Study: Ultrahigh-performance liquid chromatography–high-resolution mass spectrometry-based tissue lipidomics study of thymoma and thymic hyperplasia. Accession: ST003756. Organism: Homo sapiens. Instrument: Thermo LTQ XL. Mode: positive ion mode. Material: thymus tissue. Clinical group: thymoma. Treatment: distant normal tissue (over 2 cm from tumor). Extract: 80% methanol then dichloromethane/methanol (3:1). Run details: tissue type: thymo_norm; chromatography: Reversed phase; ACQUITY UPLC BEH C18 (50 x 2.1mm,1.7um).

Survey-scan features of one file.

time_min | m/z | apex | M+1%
13.58 | 118.085 | 9.1e4 | -
13.58 | 132.101 | 7.4e4 | -
13.62 | 102.127 | 3.4e5 | -
13.69 | 102.127 | 3.7e5 | -
13.69 | 145.169 | 7.7e4 | -
13.73 | 102.127 | 3.4e5 | -
13.79 | 177.033 | 1.0e5 | -
13.79 | 118.085 | 8.6e4 | -
13.80 | 174.160 | 9.3e4 | -
13.86 | 102.127 | 3.1e5 | -
13.86 | 690.601 | 1.7e5 | 36
13.86 | 121.122 | 1.5e5 | -
13.89 | 662.571 | 3.0e5 | 38
13.89 | 102.127 | 2.9e5 | -
13.93 | 640.585 | 5.0e5 | 39
13.95 | 612.555 | 7.7e5 | 40
14.00 | 624.628 | 2.3e5 | 32
14.02 | 638.571 | 1.3e6 | 44
14.04 | 666.602 | 7.0e5 | 43
14.05 | 429.404 | 9.1e4 | 14
14.07 | 102.127 | 3.2e5 | -
14.11 | 177.033 | 1.0e5 | -
14.14 | 578.586 | 5.8e5 | 38
14.14 | 102.127 | 3.4e5 | -
14.14 | 623.644 | 2.0e5 | 30
14.16 | 118.086 | 8.9e4 | -
14.18 | 436.341 | 1.1e5 | -
14.19 | 664.586 | 2.9e5 | 35
14.19 | 692.617 | 1.6e5 | 32
14.21 | 121.122 | 1.7e5 | -
14.28 | 813.684 | 2.6e6 | 53
14.28 | 102.127 | 3.1e5 | -
14.28 | 121.122 | 2.0e5 | -
14.28 | 177.033 | 1.2e5 | -
14.33 | 102.127 | 3.3e5 | -
14.37 | 632.633 | 5.5e5 | 42
14.38 | 787.669 | 1.9e6 | 50
14.38 | 647.458 | 3.8e5 | 42
14.44 | 606.617 | 8.0e5 | 41
14.44 | 102.127 | 3.4e5 | -
14.45 | 648.628 | 4.8e5 | 43
14.47 | 504.512 | 4.0e5 | 32
14.47 | 609.628 | 2.2e5 | 30
14.47 | 240.268 | 1.1e5 | 7
14.47 | 521.538 | 7.6e4 | 23
14.50 | 622.612 | 2.2e5 | 35
14.57 | 102.127 | 3.7e5 | -
14.61 | 118.085 | 9.8e4 | -
14.64 | 815.699 | 2.7e5 | 43
14.64 | 177.033 | 1.4e5 | -
14.64 | 132.101 | 9.8e4 | -
14.66 | 102.127 | 4.0e5 | -
14.68 | 794.685 | 9.1e4 | 33
14.71 | 832.241 | 1.7e6 | 81
14.71 | 860.270 | 2.1e5 | 66
14.71 | 118.086 | 9.8e4 | -
14.73 | 121.122 | 2.7e5 | -
14.78 | 801.684 | 4.6e5 | 46
14.80 | 102.127 | 3.8e5 | -
14.81 | 620.632 | 2.1e5 | 39
14.81 | 708.509 | 7.5e4 | 34
14.83 | 132.101 | 1.1e5 | -
14.85 | 642.601 | 9.1e4 | 28
14.86 | 666.601 | 1.7e5 | 32
14.86 | 614.570 | 1.3e5 | 24
14.88 | 640.586 | 4.4e5 | 38
14.88 | 668.617 | 2.4e5 | 35
14.88 | 812.695 | 7.0e4 | 32
14.92 | 632.632 | 4.5e5 | 43
14.92 | 677.690 | 1.4e5 | 33
14.97 | 606.617 | 7.8e5 | 42
14.97 | 651.675 | 2.3e5 | 36
14.97 | 177.033 | 1.4e5 | -
14.97 | 118.085 | 1.0e5 | -
14.98 | 102.127 | 4.3e5 | -
14.98 | 958.803 | 7.6e4 | 52
15.00 | 121.122 | 3.2e5 | -
15.04 | 772.272 | 1.1e5 | 59
15.05 | 648.627 | 1.1e5 | 33
15.09 | 815.700 | 1.4e6 | 53
15.11 | 634.648 | 5.3e5 | 45
15.14 | 102.127 | 4.2e5 | -
15.16 | 532.543 | 1.8e5 | 29
15.16 | 637.659 | 8.1e4 | 30
15.17 | 650.643 | 1.3e5 | 30
15.19 | 121.122 | 2.9e5 | -
15.21 | 906.260 | 1.2e6 | 86
15.21 | 934.288 | 1.1e5 | 77
15.21 | 100.697 | 6.8e4 | 35
15.26 | 620.632 | 1.2e5 | 28
15.31 | 932.790 | 2.5e5 | 51
15.31 | 904.758 | 1.1e5 | 44
15.33 | 958.805 | 2.1e5 | 49
15.33 | 930.773 | 1.2e5 | 52
15.42 | 914.778 | 7.5e4 | 49
15.42 | 670.632 | 7.1e4 | 27
15.42 | 942.809 | 7.0e4 | 53
15.43 | 642.601 | 1.3e5 | 29
15.50 | 634.648 | 3.1e5 | 38
15.52 | 846.291 | 2.3e5 | 77
15.55 | 121.122 | 3.6e5 | -
15.59 | 980.278 | 8.4e5 | 93
15.59 | 102.127 | 4.6e5 | -
15.59 | 118.085 | 1.1e5 | -
15.59 | 1008.306 | 9.5e4 | 86
15.61 | 121.122 | 3.9e5 | -
15.64 | 934.805 | 2.8e5 | 48
15.64 | 906.774 | 1.4e5 | 54
15.64 | 932.789 | 1.1e5 | 52
15.66 | 960.821 | 1.6e5 | 52
15.73 | 918.810 | 1.1e5 | 46
15.73 | 890.778 | 7.1e4 | 50
15.76 | 916.794 | 1.2e5 | 47
15.85 | 920.310 | 3.0e5 | 88
15.90 | 1054.296 | 4.7e5 | 100
15.90 | 121.122 | 3.8e5 | -
15.97 | 102.127 | 5.0e5 | -
15.97 | 792.705 | 1.1e5 | 41
15.97 | 132.101 | 1.1e5 | -
15.99 | 764.674 | 8.8e4 | 36
16.01 | 121.122 | 3.4e5 | -
16.02 | 118.085 | 1.1e5 | -
16.02 | 324.216 | 7.7e4 | -
16.06 | 121.122 | 4.2e5 | -
16.06 | 818.721 | 6.9e4 | -
16.13 | 102.127 | 4.8e5 | -
16.15 | 894.754 | 4.3e5 | 60
16.15 | 922.785 | 4.2e5 | 60
16.15 | 994.329 | 1.9e5 | 88
16.18 | 1128.314 | 2.3e5 | 113
16.20 | 829.704 | 1.0e5 | 44
16.20 | 892.774 | 7.2e4 | 62
16.22 | 806.721 | 8.0e4 | -
16.27 | 102.127 | 5.3e5 | 6
16.27 | 121.122 | 4.5e5 | -
16.27 | 132.101 | 1.1e5 | -
16.30 | 920.767 | 8.3e4 | 54
16.30 | 948.798 | 6.8e4 | 58
16.32 | 766.691 | 2.0e5 | 41
16.32 | 794.721 | 2.0e5 | 44
16.34 | 820.737 | 3.5e5 | 44
16.36 | 792.707 | 3.9e5 | 49
16.36 | 818.723 | 3.5e5 | 48
16.39 | 844.739 | 7.1e5 | 58
16.39 | 872.766 | 5.4e5 | 47
16.39 | 102.127 | 4.7e5 | -
16.42 | 896.771 | 2.6e6 | 62
16.42 | 924.801 | 1.3e6 | 65
16.42 | 174.160 | 1.2e5 | -
16.42 | 102.757 | 7.4e4 | -
16.44 | 870.755 | 1.8e6 | 61
16.46 | 121.122 | 5.0e5 | -
16.47 | 103.111 | 1.1e5 | -
16.54 | 102.127 | 5.0e5 | -
16.54 | 780.706 | 2.1e5 | 43
16.54 | 808.737 | 1.7e5 | 39
16.54 | 177.033 | 1.2e5 | -
16.56 | 806.722 | 2.7e5 | 43
16.56 | 948.799 | 1.3e5 | 52
16.58 | 834.753 | 2.0e5 | 44
16.59 | 922.785 | 5.9e5 | 61
16.59 | 950.815 | 3.5e5 | 60
16.61 | 832.737 | 9.4e4 | 46
16.64 | 822.750 | 3.4e5 | 34
16.64 | 768.706 | 1.3e5 | 35
16.66 | 794.723 | 5.3e5 | 55
16.69 | 846.755 | 2.9e6 | 60
16.69 | 820.739 | 1.7e6 | 56
16.71 | 872.771 | 1.4e7 | 60
16.71 | 898.785 | 7.2e6 | 64
16.71 | 121.122 | 6.4e5 | -
16.71 | 100.090 | 2.8e5 | -
16.72 | 900.798 | 4.9e6 | 50
16.72 | 926.815 | 1.7e6 | 61
16.72 | 100.202 | 1.3e5 | -
16.72 | 102.981 | 9.1e4 | -
16.74 | 103.111 | 1.4e5 | -
16.74 | 877.722 | 9.8e4 | 50
16.74 | 872.806 | 6.8e4 | 63
16.80 | 102.127 | 4.6e5 | -
16.82 | 810.752 | 7.0e4 | -
16.83 | 950.815 | 3.3e5 | 59
16.83 | 782.722 | 1.5e5 | 36
16.83 | 978.845 | 9.8e4 | 59
16.85 | 924.800 | 9.3e5 | 64
16.85 | 952.830 | 4.0e5 | 54
16.85 | 860.769 | 3.1e5 | 49
16.85 | 888.799 | 1.4e5 | 39
16.87 | 121.122 | 5.3e5 | -
16.87 | 808.739 | 4.5e5 | 52
16.87 | 834.754 | 4.4e5 | 52
16.87 | 836.768 | 2.6e5 | 39
16.87 | 886.784 | 1.4e5 | 54
16.87 | 118.085 | 1.1e5 | -
16.87 | 177.033 | 1.1e5 | -
16.88 | 862.784 | 2.2e5 | 43
16.93 | 102.127 | 4.9e5 | -
16.95 | 100.202 | 2.1e5 | -
16.95 | 851.785 | 1.3e5 | 21
16.98 | 822.755 | 1.7e6 | 54
17.00 | 874.787 | 2.4e7 | 62
17.00 | 900.801 | 9.3e6 | 63
17.00 | 902.813 | 6.0e6 | 48
17.00 | 848.771 | 5.4e6 | 59
17.00 | 121.122 | 6.6e5 | -
17.00 | 100.090 | 5.4e5 | 28
17.00 | 100.202 | 3.4e5 | -
17.00 | 100.314 | 3.4e5 | -
17.00 | 796.737 | 2.2e5 | 48
17.01 | 928.830 | 1.5e6 | 56
17.01 | 879.737 | 9.5e4 | 47
17.03 | 103.205 | 7.6e4 | -
17.04 | 121.122 | 7.4e5 | -
17.04 | 878.805 | 7.1e4 | 25
17.06 | 103.111 | 1.3e5 | -
17.09 | 926.815 | 6.9e5 | 59
17.10 | 952.830 | 2.1e5 | 52
17.10 | 954.845 | 1.8e5 | 51
17.10 | 177.033 | 9.8e4 | -
17.12 | 121.122 | 6.0e5 | -
17.12 | 810.753 | 2.1e5 | 46
17.14 | 102.127 | 4.8e5 | -
17.14 | 836.770 | 4.4e5 | 48
17.14 | 862.785 | 4.1e5 | 56
17.14 | 888.800 | 3.0e5 | 49
17.14 | 864.799 | 2.0e5 | 41
17.14 | 890.814 | 1.7e5 | 49
17.14 | 916.830 | 9.9e4 | 48
17.17 | 824.770 | 1.4e6 | 55
17.17 | 102.127 | 5.2e5 | -
17.17 | 853.804 | 3.7e5 | 18
17.22 | 100.426 | 1.9e5 | 10
17.24 | 100.314 | 4.1e5 | 27
17.25 | 928.831 | 7.4e5 | 58
17.25 | 121.122 | 6.6e5 | -
17.25 | 956.859 | 7.1e4 | 83
17.27 | 876.802 | 1.5e7 | 61
17.27 | 902.817 | 7.0e6 | 65
17.27 | 904.829 | 4.5e6 | 47
17.27 | 850.786 | 3.8e6 | 58
17.27 | 930.846 | 1.4e6 | 55
17.27 | 100.426 | 2.6e5 | -
17.27 | 100.538 | 2.5e5 | -
17.27 | 881.753 | 7.5e4 | 62
17.27 | 103.429 | 7.4e4 | -
17.30 | 121.122 | 7.6e5 | -
17.31 | 102.127 | 4.8e5 | -
17.33 | 174.160 | 1.2e5 | -
17.34 | 784.752 | 2.3e5 | 53
17.34 | 118.085 | 1.2e5 | -
17.36 | 102.127 | 5.3e5 | -
17.36 | 132.101 | 1.1e5 | -
17.39 | 102.127 | 5.7e5 | -
17.39 | 890.815 | 1.6e5 | 50
17.39 | 838.784 | 1.1e5 | 41
17.41 | 864.800 | 2.0e5 | 40
17.44 | 852.801 | 1.7e6 | 57
17.44 | 102.127 | 5.7e5 | -
17.44 | 881.835 | 4.8e5 | 20
17.49 | 100.538 | 8.9e4 | -
17.51 | 121.122 | 5.9e5 | -
17.51 | 930.847 | 4.3e5 | 60
17.51 | 958.876 | 1.2e5 | 51
17.53 | 904.832 | 2.4e6 | 63
17.53 | 932.862 | 1.0e6 | 58
17.53 | 100.538 | 1.4e5 | 15
17.53 | 103.111 | 1.4e5 | -
17.53 | 100.650 | 8.8e4 | -
17.54 | 878.817 | 1.7e6 | 62
17.56 | 102.127 | 6.0e5 | -
17.59 | 121.122 | 6.9e5 | -
17.59 | 102.127 | 6.1e5 | -
17.59 | 812.783 | 1.0e5 | 45
17.59 | 116.143 | 6.9e4 | -
17.61 | 786.769 | 4.1e5 | 53
17.61 | 103.111 | 1.5e5 | -
17.66 | 174.159 | 1.1e5 | -
17.66 | 177.033 | 9.6e4 | -
17.68 | 102.127 | 6.1e5 | -
17.70 | 880.832 | 8.7e5 | 59
17.70 | 121.122 | 6.2e5 | -
17.70 | 908.863 | 5.0e5 | 54
17.77 | 132.101 | 1.1e5 | -
17.80 | 906.847 | 4.2e5 | 57
17.80 | 934.877 | 2.7e5 | 54
17.84 | 102.127 | 6.4e5 | -
17.84 | 103.111 | 1.4e5 | -
17.87 | 814.798 | 6.8e4 | 50
17.89 | 103.111 | 1.4e5 | -
17.93 | 121.122 | 5.8e5 | -
17.94 | 132.101 | 9.1e4 | -
